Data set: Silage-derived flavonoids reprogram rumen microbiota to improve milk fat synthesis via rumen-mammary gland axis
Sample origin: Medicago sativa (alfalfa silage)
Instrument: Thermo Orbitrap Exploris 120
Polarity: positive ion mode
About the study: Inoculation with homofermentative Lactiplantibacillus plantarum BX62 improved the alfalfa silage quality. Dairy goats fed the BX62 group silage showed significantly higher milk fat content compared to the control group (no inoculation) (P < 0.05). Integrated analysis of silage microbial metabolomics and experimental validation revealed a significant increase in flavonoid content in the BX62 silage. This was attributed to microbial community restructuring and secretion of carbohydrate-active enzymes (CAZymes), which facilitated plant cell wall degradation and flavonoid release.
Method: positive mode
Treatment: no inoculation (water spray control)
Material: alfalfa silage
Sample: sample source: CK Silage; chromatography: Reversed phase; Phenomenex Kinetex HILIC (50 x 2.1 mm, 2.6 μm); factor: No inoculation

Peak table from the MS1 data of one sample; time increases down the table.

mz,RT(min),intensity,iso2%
291.195,5.49,1.4e6,-
661.540,5.49,1.3e6,-
407.367,5.50,1.9e6,-
425.378,5.51,5.3e6,-
607.292,5.51,4.7e6,9
714.509,5.51,2.6e6,-
579.483,5.51,1.7e6,-
419.316,5.51,1.7e6,-
97.065,5.51,6.7e6,-
596.509,5.51,5.3e6,-
601.464,5.51,2.1e6,-
97.177,5.51,1.3e6,-
651.334,5.51,1.2e6,-
624.542,5.52,2.8e6,-
817.454,5.52,2.3e6,20
584.504,5.53,7.1e6,10
580.515,5.54,2.5e6,12
443.295,5.54,1.7e6,-
557.437,5.54,1.4e6,-
535.457,5.54,1.3e6,-
552.484,5.55,2.4e6,-
613.483,5.55,1.8e6,-
841.491,5.55,1.3e6,-
663.454,5.55,3.9e6,12
872.664,5.56,3.2e6,-
97.177,5.56,1.5e6,-
871.484,5.57,6.4e6,-
404.316,5.58,3.1e6,-
603.333,5.58,2.6e6,-
80.049,5.58,2.4e6,-
432.384,5.58,1.7e6,-
591.333,5.59,5.8e6,12
570.509,5.59,5.4e6,8
870.566,5.59,5.2e6,-
872.487,5.60,4.1e6,-
97.177,5.60,2.0e6,-
733.432,5.60,1.4e6,-
1024.828,5.60,2.4e6,32
463.378,5.60,2.1e6,-
1048.827,5.60,1.4e6,-
321.315,5.61,3.3e6,-
447.404,5.61,1.5e6,-
595.283,5.62,1.3e6,-
312.326,5.62,8.5e6,3
703.386,5.63,3.5e6,12
719.417,5.63,1.7e6,-
535.430,5.65,3.3e6,-
477.394,5.65,2.2e6,-
559.471,5.65,1.9e6,-
887.569,5.65,1.5e6,-
729.402,5.65,1.3e6,-
683.525,5.66,2.4e6,-
575.613,5.66,1.8e6,-
779.596,5.66,1.4e6,-
579.499,5.66,4.3e6,-
577.483,5.66,2.9e6,-
557.603,5.66,2.6e6,-
349.274,5.66,2.2e6,17
627.608,5.66,2.0e6,-
447.314,5.66,1.4e6,-
779.522,5.66,1.4e6,-
755.521,5.67,3.0e6,28
465.394,5.67,1.6e6,-
604.536,5.67,1.5e6,-
747.607,5.67,1.3e6,-
685.536,5.68,1.3e6,-
489.394,5.69,2.4e6,-
305.248,5.69,2.3e6,-
275.201,5.69,1.8e6,-
569.295,5.70,1.8e6,33
716.529,5.70,1.3e6,-
451.378,5.70,1.3e6,-
552.432,5.71,3.5e6,-
553.439,5.71,2.3e6,-
613.483,5.72,6.2e6,-
713.511,5.72,3.8e6,-
347.258,5.72,2.2e6,-
603.499,5.72,1.3e6,-
871.485,5.72,2.1e6,-
525.452,5.72,1.9e6,-
461.399,5.72,1.3e6,-
562.520,5.73,1.4e6,-
102.091,5.74,8.8e6,-
74.060,5.74,1.8e6,-
654.408,5.76,6.4e6,-
449.342,5.76,3.1e6,-
589.483,5.76,2.3e6,-
763.601,5.76,1.3e6,-
656.423,5.77,8.8e6,11
449.399,5.77,2.2e6,-
684.454,5.77,1.4e6,-
698.472,5.77,1.3e6,-
745.592,5.77,1.2e6,-
352.358,5.78,2.2e6,-
585.488,5.78,1.5e6,-
427.394,5.78,2.1e6,-
549.489,5.78,1.4e6,-
527.468,5.79,4.5e6,-
597.488,5.79,3.6e6,-
601.519,5.79,3.2e6,-
